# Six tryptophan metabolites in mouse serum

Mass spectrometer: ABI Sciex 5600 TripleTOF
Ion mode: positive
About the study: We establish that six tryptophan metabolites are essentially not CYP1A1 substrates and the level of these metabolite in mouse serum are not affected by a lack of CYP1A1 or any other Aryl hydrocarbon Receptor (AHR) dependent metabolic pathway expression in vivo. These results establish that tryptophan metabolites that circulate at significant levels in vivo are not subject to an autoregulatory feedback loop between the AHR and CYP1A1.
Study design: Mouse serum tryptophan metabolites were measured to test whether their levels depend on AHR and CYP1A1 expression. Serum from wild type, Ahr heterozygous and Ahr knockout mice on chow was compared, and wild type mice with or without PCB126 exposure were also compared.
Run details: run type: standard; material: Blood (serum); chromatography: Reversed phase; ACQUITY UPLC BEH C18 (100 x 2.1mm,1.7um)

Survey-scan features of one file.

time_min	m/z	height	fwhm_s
5.07	143.0710	4.6e1	17
5.07	179.1064	3.8e1	17
5.11	115.0747	3.0e2	12
5.11	289.1260	1.6e2	24
5.11	141.0693	5.2e1	36
5.15	349.1841	7.8e2	12
5.15	274.1712	8.2e1	48
5.15	453.3059	6.2e1	21
5.19	215.0897	1.4e2	14
5.19	345.1861	1.1e2	14
5.19	363.0769	1.0e2	12
5.19	299.1106	9.2e1	24
5.19	313.1441	8.4e1	14
5.19	207.0999	7.7e1	26
5.19	259.1152	7.4e1	21
5.19	245.1004	6.3e1	14
5.19	301.1404	6.0e1	40
5.19	278.8922	5.1e1	24
5.23	359.2046	4.0e2	36
5.23	341.0948	2.5e2	7
5.23	261.1304	2.5e2	33
5.23	431.2612	2.0e2	112
5.23	138.9717	1.6e2	21
5.23	316.1794	1.4e2	17
5.23	223.9891	1.3e2	43
5.23	172.9557	1.2e2	17
5.23	56.0491	1.1e2	45
5.23	392.8139	1.0e2	12
5.23	219.8980	9.4e1	19
5.23	519.1393	8.7e1	31
5.23	99.9793	7.6e1	36
5.23	125.9650	7.1e1	55
5.23	174.9565	6.7e1	19
5.27	222.0763	3.6e2	10
5.27	244.0588	2.2e2	7
5.27	209.1164	6.5e1	19
5.31	171.0985	2.3e2	19
5.31	287.1459	9.0e1	21
5.31	505.3348	7.6e1	45
5.31	187.9233	7.4e1	59
5.31	295.8573	6.8e1	24
5.31	119.0870	5.6e1	40
5.31	123.0797	5.6e1	29
5.31	109.1005	4.5e1	19
5.35	297.0840	4.9e1	17
5.39	146.0593	8.0e2	10
5.39	475.2892	8.3e1	14
5.39	201.0731	8.1e1	57
5.39	258.1401	7.0e1	52
5.39	169.0860	6.4e1	19
5.39	327.0783	5.9e1	21
5.43	269.1364	2.6e2	10
5.43	255.1206	2.4e2	19
5.43	313.1579	2.2e2	24
5.43	185.1161	1.8e2	12
5.43	111.0099	1.7e2	12
5.43	209.0781	1.5e2	7
5.43	355.1101	1.5e2	19
5.43	343.1733	1.5e2	71
5.43	209.9375	1.0e2	24
5.43	135.9247	9.7e1	14
5.43	111.9661	5.6e1	19
5.43	53.9394	5.3e1	55
5.47	335.1270	6.9e2	10
5.47	367.2686	4.0e2	14
5.47	387.2376	3.6e2	14
5.47	53.8440	2.8e2	12
5.47	371.0998	2.7e2	48
5.47	194.1194	2.4e2	10
5.47	134.0819	2.4e2	17
5.47	401.2131	1.6e2	45
5.47	247.8920	1.4e2	21
5.47	225.1106	1.4e2	19
5.47	351.2387	1.3e2	14
5.47	78.9985	1.1e2	19
5.47	536.1604	1.1e2	21
5.47	129.0521	1.0e2	31
5.47	171.0624	1.0e2	21
5.47	69.0445	7.6e1	43
5.51	436.3418	1.2e2	17
5.51	235.1684	1.2e2	26
5.51	237.8644	1.1e2	62
5.51	161.0956	8.7e1	162
5.51	445.2771	7.6e1	69
5.51	115.9391	7.5e1	17
5.51	153.1262	7.2e1	26
5.51	94.9649	3.8e1	12
5.55	267.0141	4.4e2	12
5.55	192.0659	2.3e2	7
5.59	215.1250	5.3e2	40
5.59	393.2122	1.7e2	19
5.59	374.2222	1.2e2	19
5.59	298.8629	1.2e2	19
5.59	283.1148	1.1e2	12
5.59	237.1099	7.7e1	19
5.59	309.2051	7.1e1	31
5.59	158.0024	6.2e1	14
5.62	159.9617	3.3e2	31
5.62	116.0709	2.5e2	10
5.62	393.2972	2.1e2	36
5.62	387.2330	1.8e2	21
5.62	241.1042	1.8e2	45
5.62	128.9700	1.8e2	26
5.62	215.0891	1.7e2	10
5.62	150.1276	1.4e2	33
5.62	167.9164	1.2e2	45
5.62	256.0794	1.1e2	14
5.62	251.1232	1.1e2	29
5.62	241.8837	1.1e2	74
5.62	511.3531	1.1e2	17
5.62	288.9252	1.0e2	19
5.62	183.0626	7.9e1	74
5.62	245.1013	7.3e1	17
5.62	139.9877	6.9e1	21
5.62	115.0750	6.3e1	19
5.66	167.1063	5.8e1	21
5.66	263.9005	5.7e1	19
5.70	337.1188	8.1e2	12
5.70	273.0933	2.4e2	10
5.70	155.1073	9.3e1	10
5.70	177.0896	5.1e1	17
5.70	167.0698	4.6e1	19
5.74	225.9137	5.5e1	17
5.78	153.0544	3.1e2	14
5.78	327.1826	1.4e2	48
5.78	294.8626	1.2e2	12
5.78	249.1818	8.7e1	14
5.78	69.9932	7.0e1	74
5.78	130.1591	5.2e1	21
5.78	125.0597	4.7e1	17
5.82	55.0085	2.9e2	67
5.82	390.2545	1.8e2	14
5.82	69.0135	1.7e2	29
5.82	329.1555	1.7e2	24
5.82	186.9788	1.6e2	14
5.82	355.1080	1.5e2	14
5.82	445.2434	1.1e2	33
5.82	119.0861	1.1e2	19
5.82	253.9066	8.4e1	12
5.82	236.1682	8.1e1	36
5.86	519.1348	6.1e1	21
5.86	229.1050	6.1e1	17
5.90	217.1068	3.1e2	10
5.90	369.1930	1.4e2	24
5.90	305.1524	1.3e2	24
5.90	345.1896	1.3e2	7
5.90	313.1452	1.2e2	19
5.90	213.0749	7.6e1	33
5.94	205.0866	1.1e2	26
5.94	155.0690	9.6e1	19
5.94	387.1984	8.4e1	33
5.94	91.5039	7.5e1	24
5.94	167.0660	5.3e1	24
5.94	91.0546	5.2e1	21
5.98	140.0678	5.8e2	74
5.98	366.0299	5.4e2	12
5.98	156.0414	3.2e2	12
5.98	351.2377	2.4e2	29
5.98	245.1002	1.6e2	19
5.98	99.9685	1.4e2	24
5.98	360.2041	1.2e2	21
5.98	219.8972	1.1e2	31
5.98	209.1167	1.0e2	31
6.02	232.9774	1.2e3	7
6.02	413.2669	4.2e2	12
6.02	255.0594	3.5e2	14
6.02	184.0587	2.3e2	14
6.02	130.0649	2.3e2	7
6.02	372.1008	2.2e2	48
6.02	165.0895	1.9e2	14
6.02	459.2608	1.4e2	17
6.02	287.1473	1.1e2	19
6.02	138.9713	9.6e1	29
6.02	97.9993	7.2e1	67
6.02	178.1225	6.1e1	52
6.06	395.2632	3.0e2	12
6.06	336.1310	2.4e2	24
6.06	358.2000	2.2e2	45
6.06	158.1533	1.5e2	17
6.06	253.1803	1.1e2	17
6.06	123.9651	9.5e1	50
6.06	183.9282	7.4e1	31
6.10	229.1021	6.8e1	19
6.14	249.1865	8.3e1	17
6.18	481.2633	9.7e2	7
6.18	476.3063	4.9e2	10
6.18	275.1609	3.4e2	7
6.18	185.1151	2.4e2	10
6.18	453.3094	8.9e1	21
6.18	505.3320	7.7e1	19
6.18	89.5065	6.1e1	31
6.18	213.0726	5.6e1	21
6.18	517.2971	5.2e1	14
6.22	197.0781	2.9e2	26
6.22	371.3162	1.9e2	26
6.22	414.2678	1.8e2	26
6.22	343.1736	1.6e2	95
6.22	201.0739	1.5e2	12
6.22	368.2671	1.4e2	12
6.22	183.1012	1.4e2	19
6.22	258.1387	1.2e2	21
6.22	158.0008	9.5e1	14
6.22	153.0910	9.3e1	14
6.22	139.9882	8.9e1	52
6.22	356.2810	7.1e1	19
6.22	130.1592	6.4e1	17
6.22	179.1059	5.0e1	12
6.26	167.1057	1.2e2	10
6.26	160.9651	6.6e1	19
6.26	109.1006	6.0e1	67
6.26	293.1368	4.6e1	17
6.26	141.0912	3.5e1	19
6.30	193.0836	1.4e2	33
6.30	327.1776	7.1e1	21
6.34	271.1146	1.3e2	64
6.34	249.1850	1.1e2	50
6.34	267.1215	7.4e1	40
6.34	54.4965	5.3e1	21
6.38	401.2135	2.7e2	19
6.38	257.2463	1.5e2	48
6.38	225.9112	1.4e2	14
6.38	108.9608	1.4e2	31
6.38	128.9694	1.4e2	36
6.38	139.9627	1.4e2	31
6.38	151.1125	1.3e2	21
6.38	236.1661	1.1e2	14
6.38	294.8638	1.1e2	26
6.38	115.0751	9.0e1	21
6.38	134.0810	7.4e1	38
6.42	116.9729	5.0e1	10
6.46	250.0449	9.1e2	14
6.46	525.2872	5.9e2	7
6.46	146.0599	5.6e2	7
6.46	409.1384	4.5e2	12
6.46	304.9983	3.8e2	14
6.46	132.0801	3.7e2	14
6.50	216.9824	1.9e2	10
6.50	393.2957	1.6e2	24
6.50	437.2357	1.5e2	29
6.50	296.8592	1.1e2	19
6.50	209.9355	9.5e1	14
6.50	187.9234	9.5e1	62
6.50	140.9609	7.8e1	38
6.50	120.9682	5.7e1	26
6.54	255.1204	2.3e2	45
6.54	475.2867	2.0e2	12
6.54	309.2252	1.4e2	31
6.54	301.0781	1.2e2	21
6.57	313.1618	2.4e2	100
6.57	185.1157	2.1e2	12
6.57	459.2530	1.5e2	24
6.57	140.9936	1.3e2	69
6.57	355.1091	1.1e2	19
6.57	239.1271	8.0e1	17
6.57	274.1707	7.5e1	38
6.57	179.1053	7.0e1	17
6.57	52.0053	4.7e1	33
6.61	369.1927	8.9e1	17
6.61	387.2002	7.8e1	17
6.65	239.0885	4.0e2	12
6.65	287.1455	6.0e1	14
6.69	161.0466	2.2e2	12
6.69	117.9583	1.1e2	48
6.69	191.1048	7.4e1	12
6.73	489.3059	1.8e2	10
6.73	349.1840	9.9e1	17
6.73	221.1150	7.9e1	33
6.77	437.2312	1.2e2	24
6.77	467.3215	1.1e2	52
6.77	67.8027	4.5e1	24
6.81	117.0563	8.2e2	12
6.81	91.0534	2.2e2	10
6.81	241.8845	1.8e2	26
6.81	453.3083	1.7e2	17
6.81	384.2316	1.6e2	19
6.81	139.9623	1.6e2	24
6.81	174.9527	1.5e2	31
6.81	112.0054	9.6e1	21
6.81	237.1091	9.3e1	29
6.81	237.8664	7.9e1	31
6.81	191.9354	7.0e1	31
6.81	100.1119	5.1e1	36
6.85	313.1438	3.6e2	10
6.85	389.2522	2.8e2	33
6.85	190.9329	2.7e2	38
6.85	211.0931	2.6e2	19
6.85	125.9617	2.5e2	12
6.85	55.0112	2.1e2	31
6.85	309.2310	2.1e2	24
6.85	213.1440	1.7e2	14
6.85	279.0963	1.5e2	17
6.85	115.0763	1.4e2	17
6.85	371.2050	1.4e2	29
6.85	151.0362	1.4e2	26
6.85	167.0692	1.3e2	10
6.85	223.9881	1.3e2	21
6.85	121.9679	1.1e2	52
6.85	184.8824	1.0e2	17
6.85	447.2965	9.3e1	19
6.85	89.5083	8.4e1	12
6.85	111.9687	7.8e1	21
6.89	409.2791	2.9e2	21
6.89	303.8864	2.4e2	10
6.89	425.3105	1.8e2	26
6.89	261.1301	1.8e2	21
6.89	341.0918	1.3e2	24
6.89	426.3105	1.2e2	33
6.89	505.3407	8.9e1	26
6.89	352.2374	7.4e1	29
6.97	365.1127	4.5e2	19
6.97	241.1042	3.6e2	17
6.97	183.0632	1.1e2	14
6.97	226.9104	8.9e1	14
6.97	269.1401	7.8e1	14
6.97	253.9088	5.3e1	19
7.01	109.1002	1.2e3	10
7.01	149.0238	2.3e2	10
7.01	358.2018	2.1e2	10
7.01	225.1100	1.7e2	26
7.01	309.1294	1.7e2	19
7.01	102.0907	1.7e2	33
7.01	99.9687	1.5e2	21
7.01	237.1149	1.4e2	21
7.01	151.1105	1.3e2	38
7.01	109.9433	1.3e2	52
7.01	182.9855	1.3e2	7
7.01	209.9342	1.2e2	33
7.01	229.1032	1.1e2	14
7.01	59.0493	1.0e2	88
7.01	395.2640	9.7e1	14
7.01	234.0941	9.3e1	19
7.01	227.1240	9.1e1	17
7.01	141.9351	5.8e1	17
7.05	69.0107	1.3e2	121
7.05	316.1771	7.6e1	10
7.05	225.9132	7.3e1	19
7.05	123.9636	7.1e1	12
7.05	327.1436	6.2e1	21
7.05	205.0843	5.5e1	19
7.05	209.1149	5.5e1	19
7.09	293.8568	9.3e1	17
7.13	199.1302	3.1e2	10
7.13	287.1455	7.7e1	40
7.13	185.9232	7.2e1	26
7.13	178.1230	5.6e1	17
7.17	273.1672	8.7e2	21
7.17	303.1134	3.1e2	10
7.17	256.0795	1.3e2	43
7.17	445.2785	8.8e1	33
7.17	230.8900	4.9e1	24
7.21	315.1784	3.5e2	128
7.21	313.9052	2.7e2	40
7.21	181.1207	2.0e2	10
7.21	128.9688	1.8e2	43
7.21	229.1417	1.7e2	17
7.21	309.2266	1.6e2	33
7.21	171.9914	1.3e2	14
7.21	245.0992	1.2e2	17
7.21	153.0512	1.1e2	24
7.21	245.0793	7.7e1	40
7.21	111.0809	5.2e1	10
7.25	183.9618	8.7e1	38
7.25	327.1778	7.9e1	24
7.25	87.9365	4.8e1	19
7.29	131.0684	1.1e3	10
7.29	146.0594	7.3e2	12
7.29	203.0026	2.3e2	7
7.29	387.2014	9.4e1	17
7.33	299.1499	9.5e2	10
7.33	135.0805	3.4e2	14
7.33	165.0756	3.4e2	14
7.33	241.0660	1.7e2	17
7.33	467.3206	1.4e2	10
7.33	354.9313	1.1e2	26
7.33	119.0871	8.5e1	78
7.33	107.0853	6.4e1	26
7.33	52.0058	5.6e1	19
7.37	171.1010	2.1e2	14
7.37	141.0907	1.1e2	21
7.37	69.0445	1.1e2	26
7.37	140.9616	9.0e1	33
7.37	481.2589	8.8e1	17
7.37	341.1584	6.0e1	33
7.41	341.0933	2.5e2	17
7.41	393.2106	2.1e2	12
7.41	293.1976	1.6e2	29
7.41	294.8624	1.6e2	24
7.41	56.0492	1.3e2	86
7.41	219.8977	1.2e2	69
7.41	459.2589	1.2e2	14
7.41	130.1583	8.7e1	38
7.53	130.0644	1.1e3	7
7.53	140.0676	5.6e2	17
7.53	414.2693	1.5e2	26
7.53	286.1325	1.1e2	57
7.53	301.0749	8.8e1	26
7.53	258.1373	8.6e1	19
7.53	285.2814	8.3e1	48
7.53	303.1125	8.2e1	43
7.53	363.0743	7.6e1	14
